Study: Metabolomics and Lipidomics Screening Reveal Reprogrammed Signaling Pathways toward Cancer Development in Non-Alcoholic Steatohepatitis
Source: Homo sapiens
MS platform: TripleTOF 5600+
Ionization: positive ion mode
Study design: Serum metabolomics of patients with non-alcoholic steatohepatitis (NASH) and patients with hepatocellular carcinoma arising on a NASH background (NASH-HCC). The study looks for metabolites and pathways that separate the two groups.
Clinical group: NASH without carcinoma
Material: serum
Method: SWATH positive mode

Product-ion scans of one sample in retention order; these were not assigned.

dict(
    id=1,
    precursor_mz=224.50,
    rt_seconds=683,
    peaks={73.064: 266, 91.052: 190, 93.067: 234, 149.024: 1000, 159.068: 603, 165.060: 329, 188.071: 396, 203.062: 357, 205.160: 685, 206.165: 335, 212.165: 373, 216.198: 222, 219.178: 281, 220.182: 274}
)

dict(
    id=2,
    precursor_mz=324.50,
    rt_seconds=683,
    peaks={85.028: 161, 112.898: 169, 133.093: 197, 241.095: 155, 285.126: 197, 299.139: 1000, 300.142: 154, 301.161: 202, 310.208: 266, 312.220: 335, 313.222: 322, 315.136: 434, 317.133: 200, 321.126: 270}
)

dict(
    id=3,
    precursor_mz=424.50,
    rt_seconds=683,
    peaks={112.897: 399, 149.027: 457, 171.135: 374, 185.118: 511, 221.083: 519, 281.052: 436, 295.101: 360, 402.200: 555, 405.213: 1000, 408.198: 369, 409.177: 653, 415.189: 462, 416.252: 373, 422.248: 427}
)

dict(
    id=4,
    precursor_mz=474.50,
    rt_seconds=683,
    peaks={147.063: 240, 221.084: 277, 295.106: 245, 341.018: 952, 342.020: 334, 369.123: 463, 370.137: 235, 429.091: 337, 431.089: 265, 445.120: 1000, 446.121: 486, 447.123: 393, 459.185: 274, 464.213: 682}
)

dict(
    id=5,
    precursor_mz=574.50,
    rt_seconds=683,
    peaks={133.085: 147, 327.229: 279, 343.164: 165, 345.246: 112, 556.307: 110, 559.461: 87, 560.366: 1000, 561.275: 118, 561.374: 249, 565.324: 202, 566.318: 104, 568.288: 135, 570.312: 87, 572.293: 104}
)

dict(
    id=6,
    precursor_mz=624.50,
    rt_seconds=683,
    peaks={133.086: 182, 177.112: 116, 180.102: 134, 303.172: 323, 345.130: 193, 355.073: 172, 601.303: 242, 604.390: 1000, 605.391: 430, 606.402: 120, 609.333: 703, 610.185: 292, 610.348: 219, 611.190: 163}
)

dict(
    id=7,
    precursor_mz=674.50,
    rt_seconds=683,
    peaks={355.074: 21, 464.291: 21, 650.424: 40, 653.376: 201, 654.373: 75, 655.366: 21, 657.247: 23, 669.350: 1000, 670.359: 365, 671.216: 29, 671.350: 191, 672.364: 36}
)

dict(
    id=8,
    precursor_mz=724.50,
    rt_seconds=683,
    peaks={701.253: 436, 701.360: 536, 702.366: 657, 703.258: 487, 704.241: 421, 704.370: 539, 705.130: 435, 706.370: 522, 707.244: 639, 708.437: 458, 713.352: 1000, 715.322: 714, 717.358: 781, 722.246: 440}
)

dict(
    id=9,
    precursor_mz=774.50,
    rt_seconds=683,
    peaks={281.048: 650, 752.317: 995, 754.302: 782, 758.213: 1000, 759.242: 650, 760.218: 489, 760.402: 462, 761.225: 512, 762.213: 490, 768.320: 373, 768.478: 703, 770.255: 512, 771.370: 562, 772.174: 373}
)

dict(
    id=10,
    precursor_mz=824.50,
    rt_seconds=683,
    peaks={803.461: 740, 804.462: 765, 807.278: 1000, 808.841: 611, 809.336: 515, 809.639: 512, 812.522: 514, 813.320: 961, 814.094: 577, 816.361: 583, 817.433: 548, 819.411: 681, 820.454: 487, 821.291: 708}
)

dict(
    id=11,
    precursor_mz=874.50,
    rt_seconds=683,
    peaks={853.247: 634, 854.276: 593, 857.355: 1000, 857.540: 764, 858.502: 489, 859.473: 507, 862.865: 638, 863.236: 512, 867.557: 533, 868.564: 578, 869.130: 644, 870.307: 470, 870.568: 643, 871.839: 708}
)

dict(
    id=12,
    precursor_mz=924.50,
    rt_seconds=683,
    peaks={901.574: 755, 901.752: 649, 902.178: 623, 902.376: 859, 902.564: 886, 902.716: 776, 904.388: 909, 912.969: 652, 913.491: 654, 914.757: 677, 915.767: 1000, 918.581: 658, 919.820: 626, 922.455: 630}
)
